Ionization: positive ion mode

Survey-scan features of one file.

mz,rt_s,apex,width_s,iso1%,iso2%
762.587,511,4.7e3,12,-,-
628.514,511,4.6e3,2,33,-
561.412,511,3.9e4,4,26,4
584.485,511,7.5e3,4,33,-
517.386,512,3.3e4,4,25,4
556.457,512,1.8e4,4,31,-
473.361,512,1.4e4,4,-,-
512.429,512,6.4e3,4,30,-
540.462,512,8.8e3,4,33,8
261.130,512,9.4e3,63,-,-
217.104,514,1.0e4,15,-,-
406.263,514,5.1e3,20,-,-
413.470,515,2.9e4,3,6,-
429.239,515,8.1e3,4,-,-
149.023,516,1.2e4,4,-,-
305.157,518,4.6e3,88,-,-
425.214,519,1.1e4,66,-,-
401.343,519,6.1e3,3,34,-
768.584,519,4.2e3,6,44,-
234.040,520,2.0e4,148,14,-
459.302,520,9.4e3,4,27,-
481.284,520,5.0e3,3,30,-
504.358,520,4.3e3,5,33,-
550.627,521,7.0e3,5,40,10
229.142,524,8.3e3,9,-,-
321.313,525,1.1e4,3,21,-
220.023,527,5.7e3,71,-,-
149.081,528,4.7e3,74,-,-
166.105,529,7.8e3,75,-,-
312.326,530,1.4e4,4,21,-
441.297,532,1.2e4,8,24,5
419.315,532,4.7e3,6,36,-
217.107,537,1.1e4,3,-,-
284.298,540,1.8e4,3,-,-
280.096,540,6.5e3,2,-,-
316.931,540,6.4e3,2,-,-
167.993,540,4.7e3,1,-,-
229.139,541,7.0e3,7,-,-
229.142,542,6.7e3,3,-,-
455.314,544,4.7e3,8,26,-
147.931,548,2.2e4,53,-,-
220.023,551,5.2e3,27,15,-
220.026,552,5.3e3,6,15,-
149.931,552,2.1e4,56,-,-
229.142,555,6.4e3,3,-,-
229.139,560,6.5e3,4,-,-
217.104,564,1.1e4,41,-,-
217.107,566,1.1e4,3,-,-
166.107,566,7.2e3,4,-,-
429.372,567,6.8e3,4,32,-
284.298,570,1.8e4,2,-,-
338.345,570,1.1e4,2,20,-
310.314,570,8.0e3,2,-,-
316.934,570,7.5e3,2,-,-
167.995,570,6.9e3,1,-,-
229.139,571,9.3e3,12,-,-
760.585,571,5.1e3,46,47,15
217.104,571,1.2e4,16,-,-
229.142,571,7.8e3,8,-,-
531.409,573,5.1e4,4,-,-
554.389,573,3.1e4,3,26,5
532.405,573,1.5e4,5,30,9
217.104,586,1.2e4,4,-,-
220.026,593,4.7e3,7,-,-
229.142,594,7.1e3,14,-,-
416.363,594,6.3e3,6,30,-
236.070,597,4.3e3,3,-,-
236.073,599,4.4e3,36,-,-
216.919,600,2.4e4,2,-,-
332.335,600,1.6e4,2,-,-
338.347,600,1.4e4,2,-,-
393.213,600,8.6e3,1,-,-
316.932,600,6.8e3,1,-,-
167.993,600,5.0e3,2,-,-
229.139,601,9.0e3,8,-,-
217.104,601,1.4e4,39,-,-
220.023,601,5.0e3,32,16,-
123.091,602,1.3e4,144,-,-
236.070,604,4.5e3,4,-,-
236.073,605,5.0e3,5,15,-
488.358,607,4.9e3,19,-,-
558.483,609,1.5e4,4,33,6
518.493,609,7.5e3,5,-,-
109.076,609,5.9e3,145,-,-
236.070,609,4.9e3,6,-,-
279.092,612,1.1e4,34,-,-
229.139,612,8.0e3,13,-,-
430.378,613,3.9e4,5,21,3
220.023,614,5.0e3,19,-,-
229.142,614,7.6e3,5,-,-
236.073,618,4.5e3,3,-,-
236.070,624,4.9e3,6,15,-
220.026,629,4.9e3,3,-,-
216.918,630,1.9e4,2,-,-
312.330,630,1.1e4,2,-,-
310.312,630,9.5e3,3,-,-
393.212,630,6.8e3,2,-,-
280.098,630,6.3e3,2,-,-
167.995,630,5.9e3,3,-,-
111.091,631,1.6e4,13,8,-
138.103,631,8.7e3,141,-,-
150.102,631,7.5e3,16,-,-
118.122,632,2.9e4,6,6,-
97.076,632,7.4e3,4,-,-
663.496,633,5.3e3,6,-,-
102.128,633,3.1e4,6,7,-
149.931,635,1.2e4,2,-,-
437.193,635,9.6e3,6,25,-
326.875,635,8.0e3,3,-,-
185.114,635,7.8e3,174,-,-
447.900,635,6.3e3,3,-,-
338.339,635,4.4e3,6,-,-
625.392,635,4.5e4,2,27,5
147.103,635,3.5e4,2,-,-
669.417,635,2.4e4,2,31,-
106.059,635,2.2e4,1,-,-
361.235,635,2.1e4,2,-,-
881.752,635,1.8e4,3,48,15
359.240,635,1.5e4,3,16,-
166.107,635,1.4e4,7,-,-
121.966,635,1.1e4,2,-,-
907.768,635,6.8e3,3,48,21
301.076,635,6.8e3,3,-,-
254.138,635,5.9e3,2,-,-
425.213,635,5.8e3,2,26,-
165.112,635,3.1e4,2,-,-
125.084,635,2.3e4,146,-,-
217.104,635,1.6e4,4,-,-
236.070,635,1.3e4,2,13,-
148.086,635,1.2e4,2,-,-
713.443,635,1.0e4,2,34,-
189.114,635,8.3e3,5,-,-
532.382,635,8.1e3,5,31,-
620.435,635,7.1e3,2,-,-
218.148,635,6.4e3,1,-,-
204.124,635,5.4e3,3,-,-
207.124,635,5.3e3,2,-,-
162.102,635,5.2e3,17,-,-
191.128,635,5.1e3,2,-,-
463.218,635,4.8e3,2,-,-
213.111,635,4.4e3,4,-,-
488.357,635,4.2e3,16,-,-
305.155,636,5.1e4,2,10,-
879.582,636,2.0e4,1,-,-
110.071,636,1.1e4,3,-,-
163.098,636,1.1e4,7,-,-
206.139,636,7.4e3,2,-,-
312.189,636,7.2e3,1,-,-
836.607,636,4.5e4,2,34,-
832.580,636,4.1e4,2,-,-
766.573,636,2.9e4,2,-,-
723.492,636,2.6e4,2,-,-
727.566,636,2.0e4,2,-,-
912.521,636,2.0e4,1,-,-
820.609,636,1.9e4,2,-,-
432.166,636,1.9e4,1,-,-
742.563,636,1.9e4,2,-,-
309.086,636,1.8e4,2,-,-
818.598,636,1.3e4,2,-,-
860.613,636,1.1e4,2,38,52
749.510,636,1.1e4,2,-,-
344.301,636,1.1e4,2,-,-
311.087,636,7.7e3,1,-,-
846.630,636,6.8e3,2,-,-
344.873,636,4.8e4,1,-,-
806.569,636,4.6e4,2,31,-
232.927,636,3.9e4,1,-,-
844.532,636,3.6e4,2,36,-
198.940,636,3.5e4,2,-,-
391.778,636,3.1e4,2,61,-
474.831,636,3.0e4,1,-,-
792.563,636,2.9e4,1,74,-
824.544,636,2.8e4,2,-,-
779.556,636,2.5e4,1,90,-
494.809,636,2.5e4,1,-,-
385.902,636,2.1e4,1,-,-
797.622,636,1.9e4,2,-,-
870.549,636,1.7e4,2,-,-
257.939,636,1.7e4,2,-,-
732.561,636,1.6e4,2,-,-
754.538,636,1.6e4,2,39,-
477.757,636,1.5e4,2,-,-
458.853,636,1.5e4,1,-,-
838.624,636,1.5e4,2,-,-
404.785,636,1.5e4,2,67,-
728.558,636,1.4e4,2,-,-
328.898,636,1.4e4,1,-,-
216.950,636,1.4e4,1,-,-
830.562,636,1.4e4,2,-,-
822.635,636,1.3e4,2,-,-
223.987,636,1.1e4,4,-,-
776.550,636,1.0e4,1,-,-
786.070,636,9.7e3,1,-,-
771.607,636,9.6e3,2,-,-
751.533,636,9.0e3,2,-,-
896.548,636,8.1e3,2,-,-
807.079,636,8.0e3,1,-,-
456.756,636,6.9e3,2,-,-
346.255,636,6.0e3,2,-,-
848.652,636,6.0e3,2,-,-
457.761,636,5.2e3,2,-,-
729.580,636,5.1e3,2,-,-
705.586,636,3.9e4,2,-,-
392.778,636,3.7e4,2,47,-
371.262,636,3.7e4,2,46,-
464.749,636,3.6e4,2,53,-
405.788,636,3.5e4,2,46,-
720.586,636,3.3e4,2,-,-
752.555,636,2.7e4,2,-,-
426.320,636,2.6e4,2,52,-
321.210,636,2.5e4,2,-,-
184.072,636,2.4e4,2,-,-
822.503,636,2.4e4,1,-,-
745.593,636,2.0e4,2,-,-
362.236,636,2.0e4,2,-,-
386.760,636,2.0e4,2,41,-
627.531,636,1.8e4,3,44,-
702.541,636,1.8e4,2,-,-
577.519,636,1.8e4,3,37,-
425.784,636,1.5e4,3,-,-
372.272,636,1.5e4,3,-,-
143.979,636,1.3e4,2,-,-
730.580,636,1.3e4,2,-,-
319.194,636,1.2e4,2,-,-
331.844,636,1.2e4,2,-,-
718.572,636,1.2e4,1,-,-
731.594,636,1.0e4,2,-,-
425.310,636,1.0e4,2,-,-
700.528,636,9.8e3,2,-,-
778.552,636,9.2e3,1,-,-
806.075,636,8.8e3,1,-,-
502.298,636,8.8e3,3,-,-
336.219,636,8.7e3,1,-,-
717.585,636,8.4e3,1,-,-
370.748,636,8.0e3,2,-,-
360.848,636,7.9e3,2,-,-
461.804,636,7.6e3,1,-,-
383.757,636,7.3e3,2,-,-
548.406,636,7.2e3,1,-,-
424.778,636,7.1e3,2,-,-
601.519,636,6.9e3,3,-,-
199.951,636,6.8e3,2,-,-
529.728,636,6.6e3,2,-,-
490.365,636,6.5e3,1,-,-
173.929,636,6.3e3,9,-,-
294.833,636,6.2e3,1,79,-
753.538,636,5.7e3,2,-,-
293.895,636,5.5e3,1,-,-
380.270,636,5.4e3,3,-,-
361.272,636,5.4e3,2,-,-
435.306,636,5.3e3,2,-,-
854.702,636,4.7e3,1,-,-
603.534,637,2.4e4,3,36,-
100.956,637,2.2e4,3,-,-
605.548,637,1.7e4,3,36,-
248.900,637,1.7e4,2,-,-
347.817,637,1.6e4,8,-,-
242.913,637,1.4e4,3,-,-
167.985,637,1.2e4,3,-,-
395.758,637,1.2e4,2,53,-
420.765,637,1.2e4,2,-,-
408.772,637,1.1e4,2,34,-
398.763,637,9.5e3,2,47,-
403.753,637,8.9e3,2,47,-
463.259,637,8.9e3,3,43,-
339.288,637,8.3e3,3,-,-
421.775,637,7.8e3,2,-,-
337.181,637,7.6e3,3,-,-
485.748,637,6.8e3,2,-,-
378.210,637,6.6e3,2,-,-
629.549,637,5.9e3,3,-,-
575.497,637,5.8e3,2,-,-
434.312,637,5.3e3,3,-,-
625.514,637,5.1e3,3,-,-
599.500,637,4.8e3,3,-,-
379.253,637,4.8e3,2,-,-
163.990,637,3.4e4,3,-,-
287.888,637,2.9e4,2,-,-
407.756,637,2.0e4,2,54,-
124.956,637,1.8e4,4,-,-
299.890,637,1.0e4,4,-,-
472.733,637,1.0e4,2,70,-
265.900,637,6.8e3,7,-,-
481.233,637,5.6e3,2,-,-
335.167,637,4.7e3,2,-,-
96.962,637,4.8e4,5,-,-
165.985,637,3.6e4,4,-,-
261.891,637,7.4e3,5,-,-
90.507,638,2.8e4,5,-,-
369.351,638,2.1e4,4,28,-
259.892,638,7.6e3,6,-,-
108.961,638,6.2e3,5,-,-
945.401,638,5.9e3,1,-,-
943.402,638,5.8e3,1,-,-
155.974,638,5.8e3,3,-,-
174.954,638,2.6e4,3,-,-
111.983,638,2.3e4,9,-,-
225.911,638,1.9e4,3,-,-
91.505,638,1.1e4,5,-,-
99.513,638,9.2e3,5,-,-
254.915,638,7.5e3,2,-,-
186.956,638,7.2e3,7,-,-
197.915,638,6.5e3,3,-,-
176.952,638,6.3e3,2,-,-
277.856,638,5.4e3,3,-,-
243.922,638,5.3e3,5,-,-
117.958,638,4.9e3,6,-,-
266.935,638,4.7e3,4,-,-
69.995,638,4.3e3,5,-,-
131.928,638,3.3e4,3,-,-
112.977,638,2.0e4,4,-,-
133.928,638,1.2e4,3,-,-
125.082,638,1.1e4,6,-,-
98.512,638,1.0e4,17,-,-
303.885,638,8.5e3,7,-,-
238.943,638,7.9e3,3,-,-
272.933,638,7.3e3,1,-,-
149.081,638,6.2e3,47,-,-
201.975,638,4.5e3,3,-,-
296.861,638,4.4e3,3,-,-
169.977,639,4.4e4,13,-,-
142.976,639,3.4e4,10,-,-
258.887,639,1.6e4,8,-,-
184.002,639,1.5e4,11,-,-
278.891,639,1.1e4,2,-,-
61.008,639,8.1e3,8,-,-
127.966,639,7.5e3,7,-,-
156.986,639,6.8e3,6,-,-
231.904,639,6.0e3,5,-,-
154.004,639,5.5e3,14,-,-
90.008,639,5.2e3,4,-,-
294.865,639,4.2e3,4,-,-
245.914,639,4.2e3,7,-,-
68.994,639,1.3e4,6,-,-
136.463,639,5.3e3,7,-,-
247.891,640,1.7e4,6,-,-
276.895,640,1.1e4,32,-,-
118.064,640,1.1e4,11,-,-
149.956,640,6.5e3,8,-,-
81.521,640,2.5e4,9,-,-
126.956,640,9.8e3,31,-,-
156.041,641,5.6e3,9,-,-
82.014,641,5.4e3,18,-,-
112.956,641,1.9e4,13,-,-
244.946,641,5.4e3,11,-,-
219.899,641,2.7e4,8,-,-
392.815,641,1.1e4,7,13,-
123.040,642,1.4e4,14,-,-
239.966,642,1.4e4,8,-,-
237.907,642,6.0e3,9,-,-
273.951,642,5.7e3,3,-,-
260.925,642,2.2e4,11,-,-
167.012,642,2.1e4,19,-,-
272.933,642,7.0e3,3,-,-
176.971,642,6.1e3,26,-,-
297.875,643,7.5e3,11,-,-
148.976,643,6.5e3,16,-,-
208.943,644,2.5e4,16,-,-
273.955,644,6.0e3,8,-,-
236.939,645,8.5e3,20,-,-
171.992,645,1.4e4,20,-,-
279.092,647,6.0e3,69,-,-
302.925,649,6.7e3,18,-,-
218.974,649,1.0e4,29,-,-
260.925,651,7.6e3,10,-,-
318.898,655,7.4e3,26,-,-
111.971,655,1.0e4,3,-,-
261.895,655,4.2e3,6,-,-
259.892,657,7.6e3,3,-,-
259.895,658,7.4e3,14,-,-
287.888,658,1.7e4,26,-,-
234.946,659,5.8e3,23,-,-
88.953,660,1.7e4,1,-,-
77.039,660,8.0e3,1,-,-
350.835,660,7.7e3,2,-,-
280.097,660,7.7e3,2,-,-
100.113,660,7.5e3,2,-,-
229.143,660,4.2e3,3,-,-
182.985,660,4.5e4,27,-,-
200.995,660,1.2e4,32,-,-
236.939,660,7.1e3,34,-,-
307.904,660,5.2e3,64,-,-
323.878,660,4.5e3,35,-,-
334.870,661,5.7e3,24,-,-
111.969,661,9.3e3,10,-,-
260.922,661,4.2e3,3,-,-
145.955,662,4.3e3,37,-,-
260.925,663,4.3e3,14,-,-
305.900,665,4.3e3,5,-,-
259.892,665,6.0e3,3,-,-
142.965,666,9.6e3,9,-,-
259.895,666,5.9e3,9,-,-
305.900,667,4.2e3,20,-,-
195.959,670,4.5e3,34,-,-
271.916,671,1.4e4,4,-,-
111.968,673,6.4e3,27,-,-
156.040,677,4.2e3,3,-,-
273.951,677,9.5e3,19,-,-
273.951,680,9.9e3,4,-,-
165.046,683,4.3e3,47,20,-
